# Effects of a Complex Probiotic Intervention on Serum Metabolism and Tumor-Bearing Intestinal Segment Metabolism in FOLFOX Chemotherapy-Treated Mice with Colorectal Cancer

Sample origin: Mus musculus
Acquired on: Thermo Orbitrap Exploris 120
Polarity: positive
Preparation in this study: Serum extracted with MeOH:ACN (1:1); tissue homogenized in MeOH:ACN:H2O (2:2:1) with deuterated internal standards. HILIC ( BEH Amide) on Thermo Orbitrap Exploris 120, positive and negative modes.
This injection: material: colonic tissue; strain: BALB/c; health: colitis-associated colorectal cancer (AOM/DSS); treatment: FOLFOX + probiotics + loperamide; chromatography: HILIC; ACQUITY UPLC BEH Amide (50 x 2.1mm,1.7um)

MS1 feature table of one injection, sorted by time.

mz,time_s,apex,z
380.858,284,2.5e5,-
203.007,284,2.4e5,-
550.333,284,2.3e5,2
184.046,284,2.1e5,-
832.085,284,1.9e5,3
676.493,284,1.9e5,-
337.143,284,1.9e5,-
676.605,284,1.8e5,-
760.551,284,1.7e5,-
384.539,284,1.6e5,-
275.934,286,1.8e5,-
300.682,286,5.2e5,-
451.908,286,2.0e5,3
480.777,287,4.1e5,2
212.164,287,1.8e5,-
116.070,288,2.1e6,-
133.097,288,1.5e6,1
115.086,288,3.3e5,-
503.963,288,2.2e5,3
259.957,288,1.6e5,-
175.128,288,7.0e5,-
262.907,288,3.7e5,-
218.984,288,2.0e5,-
295.078,288,1.7e5,-
197.101,289,5.1e5,-
84.044,289,1.7e5,-
546.806,290,1.7e5,-
176.116,290,1.2e6,1
309.165,290,3.7e5,-
305.186,290,3.1e5,-
205.154,290,2.7e5,-
157.108,290,2.0e5,-
130.097,290,1.6e5,-
158.092,291,2.3e6,1
189.134,291,1.9e6,1
561.285,291,3.2e5,2
371.265,291,2.1e5,-
130.086,292,1.3e6,1
301.152,292,6.7e5,-
364.203,292,8.3e5,2
169.094,292,2.8e5,-
325.160,293,5.9e5,1
84.081,293,4.4e5,-
279.686,293,3.4e5,2
112.087,293,2.0e5,-
478.787,294,1.7e5,-
260.197,294,2.7e6,1
185.115,294,5.0e5,2
175.106,294,2.3e5,-
175.134,294,1.8e5,-
272.171,295,2.6e5,-
434.741,295,2.5e5,2
110.071,296,5.2e5,-
514.291,296,3.6e5,2
491.762,297,3.0e5,2
916.499,297,2.3e5,-
916.721,297,2.0e5,-
1031.060,297,1.7e5,-
216.632,297,1.6e5,-
385.716,297,3.2e5,2
427.733,297,2.8e5,2
916.277,297,2.5e5,3
1030.810,297,1.9e5,-
161.128,298,1.6e6,1
427.254,298,3.1e5,2
1030.936,298,2.5e5,-
230.634,298,2.0e5,-
144.102,298,1.9e5,-
341.218,298,1.8e5,-
379.708,298,1.6e5,2
233.642,299,2.0e5,-
484.754,299,1.8e5,-
106.086,299,3.2e5,-
273.653,299,2.5e5,-
916.387,300,2.3e5,-
166.086,301,2.7e5,-
149.023,301,2.0e5,-
298.187,301,1.9e5,-
92.070,301,1.6e5,-
222.001,302,2.2e5,-
175.143,303,1.3e6,1
179.128,303,3.5e5,-
615.350,303,2.2e5,2
444.754,303,1.7e5,2
152.070,303,4.9e5,-
244.190,303,2.2e5,-
243.157,304,8.4e5,2
208.155,304,3.5e5,-
226.180,305,3.4e5,1
186.123,305,2.3e5,-
294.682,305,1.6e5,-
185.128,306,2.3e5,-
188.176,307,2.7e6,1
151.061,308,3.7e5,-
278.880,308,3.3e5,-
139.050,308,2.3e5,-
316.865,308,2.2e5,-
146.081,308,1.7e5,-
122.081,308,1.1e6,-
228.196,308,5.6e5,-
74.060,308,4.2e5,-
251.166,308,3.0e5,2
308.188,308,2.4e5,2
279.677,308,2.3e5,2
123.055,308,2.2e5,-
151.625,309,1.6e6,2
276.196,309,5.1e5,1
288.253,309,3.0e5,1
131.081,309,1.6e5,-
300.891,310,2.8e5,-
126.055,310,2.2e5,-
125.107,312,2.7e5,-
97.076,313,1.4e6,1
142.948,313,7.2e5,-
219.174,313,2.3e5,-
151.123,313,1.9e5,-
158.922,313,4.2e5,-
220.925,313,4.2e5,-
164.930,313,3.4e5,-
236.899,313,2.5e5,-
191.154,313,1.7e5,-
180.904,315,2.9e5,-
165.138,315,2.2e5,-
144.982,316,1.3e6,1
72.081,316,9.8e5,1
89.107,316,6.9e5,1
137.107,316,2.9e5,-
120.081,316,4.3e5,-
177.138,316,2.3e5,1
146.165,319,5.0e5,1
130.159,326,9.9e5,1
322.910,327,1.9e5,1
260.212,327,2.0e5,1
338.884,328,1.8e5,-
246.196,329,1.7e5,-
74.096,335,1.5e6,-
